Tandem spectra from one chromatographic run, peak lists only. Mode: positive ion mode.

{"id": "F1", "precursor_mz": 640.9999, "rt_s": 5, "peak_mz": [602.0135,582.0140,603.0234,540.0021,393.9748,624.0043,522.0129,246.9820,248.9763,593.4182,296.9937,565.3531,149.0275,487.9779,288.8816,519.0123,592.9340,617.9501,638.9592,437.2927,189.0047,232.9792,522.9536,207.0369,247.9265,541.0203,570.8215,312.9284], "y": [100.0,55.4,54.9,35.1,30.2,26.6,25.2,23.9,23.9,23.9,23.4,23.4,23.0,23.0,22.5,22.1,22.1,22.1,22.1,21.2,20.7,20.7,20.7,20.3,20.3,20.3,20.3,19.8]}

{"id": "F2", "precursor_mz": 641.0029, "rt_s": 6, "peak_mz": [602.0226,582.0209,457.9902,578.9921,539.9995,571.7814,422.8343,459.6694,622.0324,640.9942,518.0013,305.8644,437.9711,220.8747,331.9514,541.9918,562.0110,273.9644,413.9771,492.9489,630.9716,254.0970,514.1300,535.7153,304.8430,215.0310,248.9167,331.0026], "y": [100.0,30.6,27.1,19.2,18.7,15.9,15.7,15.4,15.2,14.9,14.2,13.7,13.7,13.4,13.2,12.7,12.7,12.2,12.2,12.2,12.2,11.9,11.9,11.9,11.7,11.4,11.4,11.2]}

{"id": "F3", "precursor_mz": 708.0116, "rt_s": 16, "peak_mz": [602.0222,622.0236,705.9785,708.0092,582.0096,562.0073,688.0016,690.0065,691.0137,603.0323,517.5347,685.9639,398.9587,89.1102,404.6576,90.0929,434.0193,518.0012,477.9722,145.0545,688.9896,690.9840,498.9438,290.9907,352.1165,540.0036,356.9718,497.3508], "y": [100.0,67.0,50.9,42.7,28.4,24.4,23.5,21.0,17.6,16.3,12.8,12.8,12.4,12.3,11.6,10.6,10.6,10.6,10.5,10.4,10.4,10.0,9.4,9.2,9.2,9.2,9.1,8.9]}

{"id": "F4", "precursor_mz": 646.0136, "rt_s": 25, "peak_mz": [644.0084,646.0063,390.8791,505.2656,317.9459,528.6339,395.9543,324.8533,419.0652,537.9217,629.1251,379.4509,622.0441,486.9463,568.8614,270.9191,330.9338,492.8826,341.2703,416.8257,431.9959,275.0077,457.4427,478.9334,370.9207,448.9273,489.9342,499.3701], "y": [100.0,11.1,9.9,9.3,9.2,9.0,8.9,8.4,8.3,8.3,8.3,8.0,8.0,7.8,7.8,7.7,7.4,7.1,6.9,6.9,6.9,6.8,6.8,6.8,6.5,6.5,6.5,6.5]}

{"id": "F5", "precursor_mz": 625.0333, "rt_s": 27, "peak_mz": [622.0283,623.0307,540.0051,558.0140,477.9885,393.9696,455.9861,475.9918,541.0056,413.9756,331.9525,415.9741,478.9891,289.9429,290.9283,269.9380,476.9935,457.9822,395.9664,373.9647,351.9602,287.9471,291.9384,559.0175,394.9734], "y": [100.0,34.3,14.4,6.1,5.6,3.9,3.9,3.8,3.6,3.2,2.8,2.3,1.9,1.7,1.6,1.3,1.3,1.2,1.2,1.2,1.2,1.2,1.0,1.0,1.0]}

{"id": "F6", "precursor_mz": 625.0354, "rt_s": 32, "peak_mz": [622.0283,623.0298,540.0034,477.9877,475.9924,558.0164,393.9698,455.9846,541.0076,331.9524,413.9769,415.9706,351.9587,289.9435,290.9273,478.9904,395.9635,269.9362,245.9372,287.9456,291.9384,559.0184,274.9306], "y": [100.0,31.9,12.9,5.4,4.4,4.1,3.8,3.4,3.1,2.5,2.5,2.3,1.8,1.6,1.4,1.3,1.2,1.2,1.2,1.1,1.1,1.0,1.0]}

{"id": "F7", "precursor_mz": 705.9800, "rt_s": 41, "peak_mz": [705.9803,602.0192,644.0082,622.0296,519.9982,685.9733,582.0119,539.9871,603.0183,657.9886,485.4560,274.9329,559.9818,604.0283,515.8672,583.0178,388.0700,135.0472,651.0097,524.3550,688.0115,642.5356,204.0186,456.8606,584.2858,204.0867,560.2265,560.3677], "y": [100.0,62.2,37.1,34.1,24.5,20.4,19.0,18.8,16.5,15.6,13.5,12.4,12.4,11.9,11.7,11.5,11.2,10.8,10.8,10.5,10.5,10.1,9.8,9.8,9.6,9.2,9.1,9.1]}

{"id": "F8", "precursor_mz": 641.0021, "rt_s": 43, "peak_mz": [602.0223,354.9614,300.0510,247.9297,342.0262,279.9560,516.9293,393.9828,593.7672,345.3558,474.8442,484.1340,622.0233,139.0785,501.0689,518.0243,523.9363,314.8870,328.9910,212.8994,563.0252,250.9126,335.2300,346.8426,308.9879,232.9702,603.0182,428.4662], "y": [100.0,34.6,33.6,32.3,32.3,31.3,30.4,28.6,28.6,28.1,27.7,27.7,27.7,26.3,26.3,26.3,26.3,25.8,25.3,23.5,22.6,22.1,22.1,22.1,21.7,21.2,21.2,20.7]}

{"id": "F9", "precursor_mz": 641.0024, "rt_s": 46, "peak_mz": [602.0164,365.9490,400.9273,588.0163,84.9658,374.0256,337.9365,414.2242,463.8437,518.0113,368.3528,603.0378,241.1060,310.9937,488.2418,560.0385,408.0082,507.2204,637.9620,299.0050,599.9700,518.3042,530.2125,288.9190,311.9341,536.2358,371.9637,545.2741], "y": [100.0,30.2,29.4,29.0,26.9,26.5,25.6,25.6,25.2,24.8,24.4,24.4,23.1,23.1,22.7,22.3,21.9,21.9,21.9,21.4,21.4,20.6,20.6,20.2,19.8,19.3,18.9,18.9]}

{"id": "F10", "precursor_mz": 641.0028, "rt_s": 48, "peak_mz": [602.0192,562.0164,331.9546,483.8934,622.0592,500.5172,600.9831,327.9352,435.9639,582.1155,309.9427,493.2051,637.9690,99.9927,188.9419,319.1241,90.9769,403.0435,409.8896,309.3689,210.0544,544.3319,582.0200,254.9122,444.8675,469.3362,600.9490,259.1162], "y": [100.0,35.7,28.2,28.2,27.5,27.1,27.1,25.3,24.9,24.5,23.4,23.4,23.0,22.3,22.3,22.3,21.2,21.2,21.2,20.8,20.4,20.4,20.4,20.1,20.1,20.1,20.1,19.7]}

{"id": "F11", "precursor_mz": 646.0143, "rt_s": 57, "peak_mz": [644.0114,506.8943,503.3008,354.8414,614.9095,345.2263,451.8260,583.0486,343.9531,513.9227,582.0051,367.8415,400.2102,572.8992,454.9035,486.2140,517.5215,404.4336,508.9006,644.0856,422.9611,539.1490,339.2057,502.9575,518.8018,640.7727,286.0972,132.9803], "y": [100.0,11.3,11.0,10.8,9.5,9.2,9.0,8.7,8.6,8.6,7.8,7.5,7.5,7.5,7.4,7.4,7.4,7.2,7.1,7.1,6.9,6.9,6.8,6.6,6.5,6.5,6.3,6.2]}

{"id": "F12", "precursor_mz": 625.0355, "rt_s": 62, "peak_mz": [622.0275,623.0305,540.0055,477.9874,393.9702,558.0142,541.0071,413.9760,455.9870,475.9934,351.9588,331.9529,415.9711,125.9922,289.9437,291.9386,290.9268,247.9318,329.9569,373.9645,478.9904,274.9284,542.0115,269.9378,559.0189,270.9200,457.9803,309.9489], "y": [100.0,36.2,15.8,8.2,5.4,5.3,4.3,3.9,3.7,3.6,3.3,3.1,2.7,2.5,2.1,1.8,1.7,1.7,1.7,1.6,1.5,1.5,1.4,1.4,1.2,1.2,1.1,1.1]}

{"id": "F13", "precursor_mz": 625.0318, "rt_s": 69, "peak_mz": [622.0278,623.0311,540.0045,477.9883,558.0132,541.0076,393.9697,455.9869,475.9937,415.9726,413.9757,331.9530,351.9588,289.9411,559.0155,478.9878,457.9830,290.9269,395.9627,291.9363,269.9343,309.9490,287.9483,247.9347,288.9301,333.9480,373.9634,274.9293], "y": [100.0,40.8,16.0,6.9,5.6,5.0,4.9,3.8,3.6,3.3,3.2,2.9,2.4,1.9,1.7,1.6,1.5,1.3,1.3,1.3,1.3,1.2,1.2,1.2,1.1,1.1,1.1,1.1]}

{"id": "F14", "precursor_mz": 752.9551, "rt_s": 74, "peak_mz": [129.0520,705.9781,602.0261,539.9924,622.0264,711.9196,677.9958,671.9044,623.0496,729.9240,706.9705,709.9292,562.0033,402.4092,582.6818,84.0446,731.9312,553.5175,135.0703,173.9558,311.9550,133.0331,509.3180,563.4640,582.0328,411.7958,560.0571,685.9737], "y": [100.0,67.8,35.7,25.3,23.7,23.4,17.2,16.5,16.0,15.8,15.3,15.3,15.1,14.6,14.6,14.1,14.1,13.9,13.5,13.5,12.5,12.1,12.1,12.1,12.1,11.8,11.8,11.8]}

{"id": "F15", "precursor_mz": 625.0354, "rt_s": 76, "peak_mz": [622.0289,623.0310,540.0050,477.9890,393.9696,558.0164,475.9916,541.0103,413.9745,455.9863,331.9539,415.9722,559.0189,289.9426,351.9602,125.9916,329.9561,457.9824,269.9370,478.9898,291.9372,245.9363,373.9648,247.9321,290.9273,274.9324,246.9207,395.9648], "y": [100.0,39.2,16.9,8.3,6.1,4.8,4.1,3.7,3.4,3.3,3.1,2.5,2.0,2.0,1.8,1.6,1.5,1.5,1.4,1.4,1.3,1.2,1.2,1.2,1.2,1.1,1.1,1.1]}

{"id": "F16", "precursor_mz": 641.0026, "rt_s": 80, "peak_mz": [602.0189,562.0259,517.9935,267.0100,478.0077,455.9944,577.9455,329.9728,598.9723,540.3412,289.9236,188.0031,352.0310,542.0086,413.9290,442.1505,469.9052,353.9547,581.9908,373.9642,514.9919,152.0058,515.8044,543.1826,604.0385,251.0576,291.0045,637.9720], "y": [100.0,39.5,33.4,32.0,28.2,25.6,25.2,23.7,23.7,23.3,22.6,22.2,22.2,20.7,20.3,20.3,19.9,19.5,19.2,18.8,18.4,18.0,18.0,18.0,17.7,16.9,16.9,16.9]}

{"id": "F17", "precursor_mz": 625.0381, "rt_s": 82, "peak_mz": [622.0280,623.0312,540.0040,477.9884,558.0160,541.0072,393.9705,475.9928,455.9862,413.9754,331.9529,351.9587,415.9710,289.9426,353.9536,269.9372,291.9393,559.0201,478.9888,287.9464,274.9312,311.9457,329.9559,373.9632,457.9826,333.9493,476.9973,411.9812], "y": [100.0,33.9,15.6,6.7,6.7,4.9,4.4,4.3,4.0,2.9,2.7,2.4,2.0,2.0,1.6,1.5,1.4,1.4,1.4,1.3,1.2,1.2,1.2,1.1,1.1,1.1,1.1,1.0]}

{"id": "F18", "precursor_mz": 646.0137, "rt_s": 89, "peak_mz": [644.0067,602.0090,566.9430,644.1408,395.9546,537.7977,491.2072,537.9775,517.0015,602.0434,559.4788,238.0932,474.9956,601.7585,469.1770,278.9396,370.8717,478.7946,475.9797,555.5684,379.0641,430.8607,450.7873,532.0774,623.9998,361.0706,435.0222,618.9839], "y": [100.0,10.5,10.3,8.2,7.9,7.9,7.5,7.5,7.1,7.1,6.7,6.4,6.0,6.0,5.6,5.5,5.4,5.4,5.2,5.2,5.1,5.1,5.1,5.1,5.1,5.0,5.0,5.0]}

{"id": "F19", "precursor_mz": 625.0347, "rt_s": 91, "peak_mz": [622.0287,623.0306,540.0054,477.9884,393.9705,558.0146,541.0079,475.9924,455.9854,413.9765,415.9710,331.9520,351.9613,559.0192,289.9416,291.9389,457.9827,269.9351,287.9477,353.9536,373.9636,352.9428,476.9980,125.9917,247.9322], "y": [100.0,35.5,14.8,6.8,5.1,4.9,4.3,3.8,3.5,3.4,3.0,2.3,2.1,1.9,1.8,1.7,1.5,1.5,1.4,1.3,1.3,1.2,1.2,1.1,1.0]}

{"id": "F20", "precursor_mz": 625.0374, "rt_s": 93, "peak_mz": [622.0286,623.0309,540.0045,477.9888,558.0155,541.0085,475.9911,455.9866,393.9696,413.9760,331.9542,415.9712,478.9872,289.9420,269.9375,351.9611,287.9484,290.9261,349.9633,559.0155,274.9325,353.9526], "y": [100.0,33.3,15.2,6.6,5.6,4.6,4.2,3.8,3.7,3.5,2.7,2.7,2.1,1.7,1.7,1.6,1.6,1.5,1.2,1.2,1.2,1.1]}

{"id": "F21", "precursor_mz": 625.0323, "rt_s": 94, "peak_mz": [622.0286,623.0309,540.0050,477.9897,558.0165,393.9692,455.9853,541.0067,475.9920,415.9716,331.9545,413.9762,353.9546,351.9592,559.0196,289.9448,245.9370,290.9283,478.9881,125.9917,395.9620,311.9489,291.9389,457.9812,274.9328,476.9973,269.9357], "y": [100.0,34.2,15.6,6.0,5.2,5.0,5.0,4.2,3.8,3.6,2.9,2.5,1.6,1.6,1.5,1.5,1.4,1.4,1.4,1.4,1.4,1.2,1.1,1.1,1.1,1.0,1.0]}

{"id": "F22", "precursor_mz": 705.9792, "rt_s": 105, "peak_mz": [705.9821,602.0224,644.0067,518.0061,645.0175,582.0220,505.5426,84.9621,685.9780,460.4116,403.9821,557.3362,646.0107,86.1021,237.8784,603.0138,642.0167,440.3336,677.9791,352.0420,420.8622,451.1165,446.8742,539.0061,560.3865,540.0098,610.3087,333.9608], "y": [100.0,49.8,19.3,18.0,17.7,16.5,15.8,15.1,13.9,13.2,12.1,12.1,11.9,11.5,11.5,11.5,11.3,10.8,10.6,10.4,10.4,10.4,10.2,10.2,10.2,10.0,10.0,9.5]}

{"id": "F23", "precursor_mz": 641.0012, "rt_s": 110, "peak_mz": [602.0190,273.0045,518.0087,582.9745,414.0864,554.7904,638.9724,524.3004,603.0256,191.9627,540.0222,575.8582,493.7659,589.1061,630.9868,413.8478,637.9627,495.8622,464.4302,409.0850,441.0221,447.9970,290.9806,500.8686,622.0054,311.9480,515.9484,461.9784], "y": [100.0,22.2,21.3,20.1,18.0,17.7,17.7,17.4,17.1,16.8,16.8,16.8,16.2,15.9,15.9,15.3,15.3,15.0,14.7,14.4,14.4,14.4,14.1,14.1,14.1,13.5,13.5,13.2]}

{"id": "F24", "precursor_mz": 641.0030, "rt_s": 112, "peak_mz": [602.0205,228.9758,582.0052,641.0070,393.9710,518.0062,249.9593,268.9236,450.8252,622.0364,466.8028,533.8351,585.3099,297.2063,397.0313,519.9958,211.0584,400.9708,481.9755,353.9471,480.9983,635.0737,313.0094,352.9416,571.6866,394.9740,605.0745,335.2010], "y": [100.0,37.2,29.4,27.3,27.0,25.5,22.3,20.2,19.9,19.9,18.8,18.8,18.1,17.7,17.7,17.7,17.0,17.0,17.0,16.7,16.7,16.7,16.3,16.3,16.3,16.0,16.0,15.6]}

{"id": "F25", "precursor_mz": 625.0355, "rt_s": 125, "peak_mz": [622.0280,623.0304,540.0047,477.9881,558.0155,455.9847,393.9701,541.0074,413.9751,475.9919,331.9525,245.9364,351.9586,289.9430,415.9718,478.9905,291.9382,287.9462,269.9376,329.9580,333.9474,352.9471,457.9821,373.9630,559.0184,311.9464,125.9910,285.9551], "y": [100.0,37.1,17.1,8.6,5.2,5.1,4.7,4.2,3.8,3.5,3.3,2.2,2.2,2.1,2.1,2.1,2.1,2.0,1.6,1.5,1.5,1.5,1.5,1.4,1.3,1.3,1.2,1.2]}

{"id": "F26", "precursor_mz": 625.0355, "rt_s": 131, "peak_mz": [622.0284,623.0311,540.0057,477.9868,558.0155,393.9694,475.9919,455.9857,541.0063,413.9765,331.9536,415.9703,289.9413,351.9594,457.9841,269.9377,329.9560,478.9905,559.0194,625.0366,125.9908,291.9382,542.0095,353.9558], "y": [100.0,38.1,15.6,7.4,5.7,4.7,4.0,3.9,3.6,3.3,2.7,1.9,1.9,1.6,1.4,1.3,1.3,1.3,1.3,1.2,1.2,1.1,1.1,1.0]}

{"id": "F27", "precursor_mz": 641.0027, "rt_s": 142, "peak_mz": [602.0225,622.0317,582.0112,102.0349,538.0052,603.0192,167.9410,319.0035,640.9982,374.9721,191.9573,292.0058,411.0150,302.9025,168.0029,373.9603,310.1284,387.2325,486.8546,580.9460,330.9586,455.9941,468.4108,353.9247,415.9795,519.9952,393.9689,131.9507], "y": [100.0,23.4,22.1,16.6,16.0,14.8,14.3,13.7,13.7,13.5,13.3,13.1,13.1,12.9,12.5,12.5,12.1,11.7,11.3,11.3,10.7,10.7,10.7,10.4,10.4,10.4,10.0,9.8]}

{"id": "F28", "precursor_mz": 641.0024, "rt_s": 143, "peak_mz": [602.0227,542.0081,517.9986,455.9829,297.0762,582.0110,621.9918,331.0174,520.0062,540.0028,304.0177,461.0007,172.0992,374.9799,464.2635,301.0769,309.9429,481.0072,270.0006,402.3776,440.8930,165.0244,427.4547,457.3922,287.9505,290.9503,471.9113,475.8801], "y": [100.0,21.9,21.4,18.1,17.2,17.0,16.7,16.5,16.5,16.1,13.0,13.0,12.7,12.7,12.7,12.5,12.5,12.3,12.1,12.1,12.1,11.8,11.8,11.8,11.6,11.6,11.6,11.6]}

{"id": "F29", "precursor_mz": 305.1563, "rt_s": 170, "peak_mz": [305.1582,189.0431,141.0526,286.8949,109.0624,113.9644,172.9450,209.0616,118.9699,130.9773,194.0814,226.9646,91.0528,117.9595,163.0991,111.0815,182.9964,137.9670,167.0944,196.9530,230.0360,264.0359,181.0169,288.8615,164.9911,178.8833,215.0340,262.9161], "y": [100.0,15.0,10.0,10.0,9.5,9.5,9.5,9.2,8.8,8.8,8.8,8.8,8.7,8.7,8.7,8.5,8.5,8.4,8.4,8.4,8.4,8.4,8.2,8.2,8.1,8.1,8.1,8.1]}

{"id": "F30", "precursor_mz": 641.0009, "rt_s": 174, "peak_mz": [602.0234,422.2172,421.2222,622.0278,607.7327,538.0126,603.0211,595.9588,310.1839,541.1313,332.9406,626.7737,520.0063,542.0079,552.8160,488.1756,437.8796,479.9740,457.9873,540.0042,479.9086,310.6711,131.9598,172.0886,403.1952,473.2378,510.2560,250.0252], "y": [100.0,21.6,12.1,11.4,10.5,9.9,9.6,9.5,9.2,9.1,8.9,8.8,8.6,8.6,8.6,8.5,8.3,8.3,8.2,8.2,8.0,7.9,7.7,7.7,7.6,7.6,7.6,7.3]}

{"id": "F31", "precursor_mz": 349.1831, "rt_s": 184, "peak_mz": [349.1824,143.0859,159.9735,204.0726,184.8812,236.8830,251.0986,167.1202,255.0901,173.9874,237.0920,182.9965,243.1292,227.9091,163.0966,276.2301,274.0799,296.9939,80.0488,160.9935,167.9024,230.9749,232.9097,228.9729,288.1794,159.1171,252.0825,120.9734], "y": [100.0,10.6,10.1,9.7,8.4,8.1,8.1,8.0,7.9,7.7,7.7,7.4,7.4,7.3,7.2,7.2,7.0,7.0,6.9,6.8,6.8,6.8,6.8,6.5,6.5,6.3,6.3,6.2]}

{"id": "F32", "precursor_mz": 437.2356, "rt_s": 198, "peak_mz": [437.2320,172.0899,295.1874,184.9758,314.3827,255.8781,104.0530,264.8150,98.9754,357.2274,185.9993,354.0293,311.1669,313.1993,321.0591,430.8069,435.2000,268.0341,284.0999,299.2319,160.1394,186.9903,253.0523,297.1068,173.0053,354.4371,129.1227,248.1708], "y": [100.0,11.8,10.7,7.9,7.9,7.8,7.4,7.2,7.1,6.8,6.6,6.6,6.5,6.5,6.5,6.5,6.4,6.3,6.3,6.3,6.2,6.2,6.2,6.2,6.1,6.1,6.0,6.0]}

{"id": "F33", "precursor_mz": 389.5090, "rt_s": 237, "peak_mz": [180.1018,181.1060,353.2511,245.1621,120.9799,121.0949,246.1673,172.1173,109.1060,387.2401,123.0795,120.0798,264.8635,367.1555,149.0239,199.0231,297.2097,125.9881,270.9781,174.0870,143.0858,240.1468,136.0773,325.1166,119.0848,153.1157,312.1201,122.0933], "y": [100.0,18.2,10.9,7.4,6.3,6.1,6.0,5.8,5.8,5.1,5.0,4.9,4.9,4.8,4.7,4.7,4.7,4.6,4.6,4.5,4.5,4.5,4.4,4.4,4.3,4.3,4.3,4.2]}

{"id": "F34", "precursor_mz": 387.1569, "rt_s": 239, "peak_mz": [180.1022,299.0085,115.9595,81.0730,269.9385,110.0926,215.0457,283.9995,346.0693,211.1133,271.0012,194.0204,138.0908,235.0048,342.2593,100.0782,136.0750,215.0953,243.1726,255.1313,274.9758,196.0668,285.1062,327.1653,344.1819,258.0613,237.1064,273.9218], "y": [100.0,17.2,13.5,12.7,11.7,10.8,10.6,10.4,10.3,10.1,10.1,10.0,9.8,9.8,9.8,9.6,9.6,9.6,9.6,9.6,9.6,9.5,9.3,9.3,9.3,9.1,9.0,9.0]}

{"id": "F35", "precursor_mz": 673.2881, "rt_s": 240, "peak_mz": [673.2907,344.1721,343.1654,345.1767,469.2538,548.2045,346.1801,383.1254,549.2060,468.2456,462.4703,547.1933,344.3001,622.0222,303.1682,470.2578,489.2264,374.2180,443.2297,480.5626,602.0172,183.1471,505.4937,302.1588,394.4646,509.9466,445.2285,331.8607], "y": [100.0,93.8,63.0,33.3,27.6,23.8,7.6,7.0,6.9,6.7,6.5,6.0,5.9,5.5,5.4,5.1,5.1,4.9,4.9,4.9,4.8,4.7,4.6,4.5,4.5,4.5,4.4,4.4]}

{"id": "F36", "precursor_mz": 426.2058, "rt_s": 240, "peak_mz": [180.1021,181.1069,172.0977,210.0027,145.0165,323.1172,155.0036,143.0074,377.1003,165.0525,264.0069,295.0100,331.9802,95.0823,342.0277,202.0357,360.6518,302.0761,332.0635,348.2327,249.1648,252.9133,179.0430,274.8968,121.0805,264.1555,182.1181,214.1543], "y": [100.0,17.6,15.7,11.5,9.5,8.9,8.8,8.1,8.0,7.8,7.8,7.8,7.8,7.7,7.7,7.6,7.6,7.5,7.5,7.5,7.4,7.4,7.3,7.3,7.1,7.1,7.0,7.0]}

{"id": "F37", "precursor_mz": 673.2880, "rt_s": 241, "peak_mz": [344.1687,673.2906,469.2580,343.1656,121.0630,345.1721,549.2068,84.0866,144.0746,548.2728,343.7654,622.0308,658.3760,552.5406,313.1151,381.1080,392.1777,533.1741,448.9404,172.1148,425.1887,562.9500,605.1774,326.1700,383.1367,536.8161,434.8689,491.5025], "y": [100.0,93.7,40.8,31.1,16.6,15.0,14.4,13.2,12.3,11.8,11.7,11.7,11.4,10.9,10.7,10.7,10.1,10.1,9.9,9.8,9.8,9.8,9.6,9.5,9.5,9.5,9.3,9.3]}

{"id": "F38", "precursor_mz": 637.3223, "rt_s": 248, "peak_mz": [344.1712,343.1628,637.3196,469.2534,345.1741,513.2404,602.0248,512.2399,186.1214,346.1749,468.2485,524.0093,622.0266,126.0886,271.1438,287.0600,488.0617,511.0336,396.3899,493.1082,542.6960,433.1665,477.9858,362.9961,136.0773,285.1620,408.9364,503.0827], "y": [100.0,59.4,52.9,41.2,32.7,13.0,12.9,12.1,10.7,7.6,6.7,6.7,6.6,6.4,6.2,6.1,5.8,5.8,5.7,5.6,5.6,5.5,5.4,5.3,5.2,5.2,5.2,5.2]}

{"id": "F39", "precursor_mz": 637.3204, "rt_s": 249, "peak_mz": [344.1726,343.1660,637.3226,345.1732,469.2620,602.0192,512.2324,513.2454,470.2590,346.1830,146.0837,126.0953,157.1022,443.9205,492.8168,514.4821,518.0089,271.1452,108.0805,168.0943,262.0111,359.1503,465.2449,419.2406,471.2751,100.9713,421.0706,229.1534], "y": [100.0,50.8,31.2,28.4,23.0,15.5,11.5,10.6,9.8,8.9,7.8,7.4,7.3,7.2,7.2,7.2,7.2,7.1,7.0,6.7,6.7,6.7,6.6,6.4,6.4,6.3,6.3,6.2]}

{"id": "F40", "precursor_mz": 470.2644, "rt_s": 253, "peak_mz": [345.1802,346.1783,470.2621,303.1654,344.1749,166.0856,178.0907,301.1552,126.0908,180.1045,351.2369,285.0600,392.8473,161.0642,373.9604,108.0784,320.1586,146.9862,157.9706,196.0780,268.1222,430.0399,121.1024,329.0958,110.0718,131.0833,152.0685,190.1628], "y": [100.0,37.1,34.6,30.7,23.9,23.1,16.8,14.1,13.5,12.5,11.5,9.5,9.5,9.2,8.9,8.8,8.7,8.4,8.4,8.1,8.0,8.0,7.9,7.9,7.7,7.7,7.7,7.7]}

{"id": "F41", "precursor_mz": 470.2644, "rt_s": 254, "peak_mz": [345.1799,470.2639,346.1832,126.0930,180.1050,166.0854,285.1630,272.1553,301.1576,344.1693,178.0836,273.1631,347.1868,182.0672,259.1685,426.0420,345.0495,360.9943,240.9580,302.1902,303.1691,88.0483,182.0242,238.9408,276.0155,415.6581,101.0653,446.2444], "y": [100.0,75.2,31.9,13.0,12.3,11.7,10.8,9.9,9.2,8.1,7.8,6.8,6.7,6.4,6.2,6.1,6.0,5.6,5.4,5.4,5.4,5.2,5.2,5.2,5.2,5.1,5.0,5.0]}

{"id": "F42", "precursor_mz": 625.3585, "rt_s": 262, "peak_mz": [622.0286,623.0311,540.0049,477.9881,541.0085,468.2493,558.0155,593.3312,475.9947,455.9844,393.9698,413.9760,289.9417,331.9549,351.9611,415.9717,344.1721,287.9460,478.9888,290.9282,206.9688,246.9191,125.9918,476.9967,457.9833,329.9596,469.2502,343.1629], "y": [100.0,34.4,11.6,6.2,4.7,4.5,3.8,3.5,3.1,3.1,3.0,2.3,1.8,1.7,1.7,1.6,1.6,1.6,1.5,1.5,1.4,1.4,1.3,1.3,1.2,1.1,1.1,1.1]}

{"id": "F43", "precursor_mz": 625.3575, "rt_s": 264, "peak_mz": [622.0281,623.0310,540.0039,477.9886,468.2460,558.0167,393.9695,593.3303,541.0071,475.9947,415.9726,413.9755,455.9864,469.2504,343.1636,344.1726,331.9535,351.9574,287.9479,559.0203,542.0066,289.9421,301.1538,290.9320,456.9862,353.9573,395.9648,349.9650], "y": [100.0,36.6,12.7,6.8,6.5,5.5,5.5,4.5,4.3,4.1,3.7,3.0,2.7,2.5,2.2,1.9,1.9,1.8,1.7,1.5,1.4,1.4,1.3,1.2,1.2,1.2,1.1,1.1]}

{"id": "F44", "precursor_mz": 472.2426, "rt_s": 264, "peak_mz": [180.1019,181.1063,303.1695,347.1579,348.1659,345.1425,469.2987,169.0727,357.0660,120.0828,274.0897,355.1263,87.0437,135.1212,161.0638,350.1534,369.8998,126.0931,197.0424,117.9615,141.0172,333.1875,360.0325,333.9137,124.0756,172.1030,182.1073,209.1392], "y": [100.0,28.1,23.2,16.7,13.3,12.5,11.5,9.8,9.1,8.8,8.8,8.6,8.3,8.2,8.0,8.0,8.0,7.8,7.8,7.7,7.5,7.5,7.5,7.3,7.1,7.1,7.1,7.1]}

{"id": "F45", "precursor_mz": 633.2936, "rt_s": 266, "peak_mz": [401.1366,508.2098,633.2945,509.2114,383.1292,595.3436,622.0237,327.1740,526.2222,345.1822,346.1842,596.3516,402.1399,527.2223,177.1009,470.2598,136.0796,206.0512,222.2776,271.0829,328.1838,590.9511,326.6584,483.2421,475.1125,267.1626,299.2010,387.1291], "y": [100.0,88.6,67.2,54.6,47.0,39.0,38.4,33.9,26.8,16.3,15.2,14.1,13.8,11.8,11.0,11.0,10.9,10.9,10.9,10.6,10.6,10.6,10.4,10.4,10.1,9.8,9.8,9.6]}

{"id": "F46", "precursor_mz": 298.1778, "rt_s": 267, "peak_mz": [166.0867,213.1379,285.1580,126.0907,124.0737,178.0855,211.1207,152.0700,108.0846,286.1594,148.0809,272.1510,284.1504,270.1389,226.1423,198.1110,160.0771,227.1574,122.0947,225.1393,161.0755,173.1308,180.1009,72.9369,159.0193,134.9640,209.1121,157.1096], "y": [100.0,74.3,68.5,67.1,46.4,46.4,42.3,40.9,39.4,37.3,32.2,31.0,29.8,27.6,27.4,26.0,24.8,23.1,21.6,21.6,20.9,19.9,19.5,19.0,18.8,18.5,18.5,18.3]}

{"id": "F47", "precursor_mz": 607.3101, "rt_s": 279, "peak_mz": [180.1020,303.1714,301.1549,392.4612,165.0985,202.9892,187.0856,315.1326,484.2459,302.1534,275.1738,461.5475,240.0453,394.0858,289.0476,410.3974,181.0893,455.2349,570.1290,483.2425,141.0952,162.1358,254.0973,317.1669,464.2122,538.2545,113.0791,463.1206], "y": [100.0,28.7,12.5,11.2,9.9,9.5,9.4,9.2,8.8,8.7,8.6,8.5,8.2,8.1,7.9,7.9,7.8,7.7,7.7,7.5,7.4,7.4,7.4,7.4,7.4,7.4,7.3,7.3]}

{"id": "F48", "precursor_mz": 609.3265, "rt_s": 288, "peak_mz": [180.1012,303.1702,484.2429,181.1062,304.1756,317.1438,182.0818,535.0028,494.2259,431.7237,445.2245,287.1358,299.1461,449.0710,485.2451,500.4686,424.9633,145.0379,120.0807,514.0314,576.6895,168.0973,393.4781,344.1489,183.0852,220.9340,225.0936,172.0972], "y": [100.0,14.1,13.5,9.0,7.9,7.7,7.4,7.4,6.4,6.3,6.2,5.5,5.4,5.2,5.2,5.2,5.1,4.9,4.7,4.7,4.6,4.6,4.6,4.5,4.4,4.3,4.3,4.3]}

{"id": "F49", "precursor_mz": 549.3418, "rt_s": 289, "peak_mz": [300.1820,299.1750,549.3418,301.1844,425.2667,424.2586,426.2660,499.2574,302.1865,399.1985,227.1543,125.0994,422.0543,424.3191,299.2149,428.0591,500.1351,293.2170,135.0786,253.0778,423.2560,481.2529,115.9609,422.0093,461.2124,398.9909,241.2080,390.1645], "y": [100.0,49.4,36.4,25.5,23.6,11.5,6.9,6.0,4.8,4.5,4.2,3.7,3.6,3.5,3.4,3.3,3.3,3.2,3.1,3.1,3.1,3.0,3.0,3.0,2.9,2.9,2.8,2.8]}

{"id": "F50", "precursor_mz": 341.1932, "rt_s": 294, "peak_mz": [341.1922,101.0612,232.1001,163.0256,108.0164,98.9755,164.8278,106.0276,198.0568,225.0071,245.1671,258.7997,168.1060,103.0577,130.9888,123.0553,177.0877,253.9800,257.1519,223.1084,259.0268,266.7957,171.0809,197.1345,211.0499,239.1528,255.8751,177.1301], "y": [100.0,11.9,10.6,10.3,10.0,9.6,9.6,9.4,9.4,9.4,9.4,9.4,9.1,8.8,8.8,8.5,8.4,8.4,8.4,8.1,8.1,8.1,7.9,7.9,7.9,7.9,7.9,7.8]}

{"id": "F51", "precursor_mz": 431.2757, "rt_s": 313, "peak_mz": [431.2763,161.1326,145.1013,111.0432,207.1346,151.1100,107.0824,97.9913,119.0849,121.1025,95.0959,279.1289,214.9175,227.1759,355.2934,315.1623,77.0393,126.0931,181.1198,219.1405,425.2460,149.0300,227.0455,177.0122,359.2558,148.1182,174.1421,228.1583], "y": [100.0,11.7,10.6,9.7,9.4,7.8,7.7,7.5,7.4,7.4,7.2,7.2,7.1,7.1,6.9,6.8,6.7,6.7,6.5,6.5,6.5,6.4,6.4,6.2,6.2,6.1,6.0,6.0]}

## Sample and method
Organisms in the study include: Homo sapiens, Rattus norvegicus
Acquired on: maXis
Preparation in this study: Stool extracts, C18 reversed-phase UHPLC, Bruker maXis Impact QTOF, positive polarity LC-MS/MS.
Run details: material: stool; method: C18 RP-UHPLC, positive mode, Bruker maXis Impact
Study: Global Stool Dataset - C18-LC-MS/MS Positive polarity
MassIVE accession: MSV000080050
